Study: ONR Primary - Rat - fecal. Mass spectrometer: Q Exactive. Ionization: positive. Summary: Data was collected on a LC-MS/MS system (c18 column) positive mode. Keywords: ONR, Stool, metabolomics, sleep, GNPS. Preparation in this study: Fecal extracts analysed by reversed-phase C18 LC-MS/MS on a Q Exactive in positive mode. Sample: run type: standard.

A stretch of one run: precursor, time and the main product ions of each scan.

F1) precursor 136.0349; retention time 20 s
≤ 8 %	72.9373,75.9359,91.0542,93.9460,94.9435,97.0076
8–33 %	76.9333,99.0033,117.9593,136.0349
> 33 %	84.9599,113.0188,122.0193

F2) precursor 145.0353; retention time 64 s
≤ 8 %	97.0076,120.9810
8–33 %	102.9703,121.9663
> 33 %	84.9599,122.0194

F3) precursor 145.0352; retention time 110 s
≤ 8 %	56.9652,85.9634,97.0079,120.9810
8–33 %	102.9704,121.9663
> 33 %	84.9599,122.0193

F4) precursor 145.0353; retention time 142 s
≤ 8 %	62.9296,97.0078,100.1121,103.9556,120.9810
8–33 %	102.9703,121.9662
> 33 %	84.9599,122.0194

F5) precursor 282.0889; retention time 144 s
≤ 8 %	68.0499,92.0495,109.0479,122.0715,126.0933,156.0108,157.0152,159.0103,204.0444,213.1140
8–33 %	108.0445,125.0908,205.0473,207.0427,282.0902
> 33 %	124.0871,158.0070,206.0392

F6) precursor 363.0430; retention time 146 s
≤ 8 %	55.0338,79.1011,84.9595
8–33 %	208.0402
> 33 %	335.0495,353.0592,363.0430

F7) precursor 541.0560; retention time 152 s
≤ 8 %	51.0018,65.0551,111.0433,116.0278,120.0564,168.0228,233.1070,340.3004,533.4474
8–33 %	108.0446
> 33 %	156.0115,271.0310

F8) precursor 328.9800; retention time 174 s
≤ 8 %	132.1764,144.9373,222.9382
8–33 %	208.8838,226.8934,282.8813
> 33 %	264.8728,328.9848

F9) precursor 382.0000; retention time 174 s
≤ 8 %	60.0454,322.6617
8–33 %	108.0444,340.9786,358.9481,376.9996
> 33 %	358.9886

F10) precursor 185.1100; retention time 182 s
≤ 8 %	120.9651,120.9812,162.0080
8–33 %	102.9704,125.9861,143.9971
> 33 %	84.9599

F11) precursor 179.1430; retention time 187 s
≤ 8 %	58.0655,90.9477,134.0124
8–33 %	72.9374,113.9638,119.0493,131.9747,155.9748
> 33 %	56.9653,97.9914,116.0020,179.1429

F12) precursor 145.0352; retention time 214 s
≤ 8 %	56.9652,97.0078,100.1121,103.9554,104.0087,120.9813,145.0352
8–33 %	62.9295,102.9706
> 33 %	84.9599,121.9663,122.0193
